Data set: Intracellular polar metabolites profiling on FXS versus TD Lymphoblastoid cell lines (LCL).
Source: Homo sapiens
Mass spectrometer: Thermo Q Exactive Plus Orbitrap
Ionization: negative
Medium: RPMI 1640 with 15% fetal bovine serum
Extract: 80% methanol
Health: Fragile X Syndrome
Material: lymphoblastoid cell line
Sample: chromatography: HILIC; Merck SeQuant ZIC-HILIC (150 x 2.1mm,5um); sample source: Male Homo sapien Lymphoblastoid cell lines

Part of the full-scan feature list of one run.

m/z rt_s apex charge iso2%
121.051 621 4.1e5 - -
82.028 621 3.8e5 - -
108.019 621 3.0e5 - -
175.062 621 2.7e5 - -
107.024 621 2.7e5 - -
160.062 621 1.2e5 - -
152.045 621 1.2e5 - -
158.046 621 1.2e5 - -
150.030 621 1.2e5 - -
111.055 621 1.1e5 - -
135.030 621 1.1e5 - -
123.019 621 1.1e5 - -
138.030 621 9.6e4 - -
191.057 621 9.2e4 - -
174.066 621 8.9e4 - -
162.077 621 8.1e4 - -
137.046 621 7.7e4 - -
176.057 621 7.6e4 - -
104.024 621 7.6e4 - -
183.067 621 7.6e4 - -
212.094 621 7.5e4 - -
191.093 621 7.4e4 - -
135.067 621 7.0e4 - -
84.019 621 6.7e4 - -
193.072 621 6.5e4 - -
151.061 621 6.3e4 - -
229.084 621 6.2e4 - -
76.003 621 6.1e4 - -
119.060 621 6.1e4 - -
314.893 621 5.5e4 - -
94.040 621 5.5e4 - -
261.073 621 5.3e4 - -
162.030 621 5.2e4 - -
189.041 621 5.2e4 - -
98.035 621 5.2e4 - -
180.077 621 5.0e4 - -
177.041 621 4.8e4 - -
185.046 621 4.6e4 - -
136.039 621 3.9e4 - -
141.029 621 3.9e4 - -
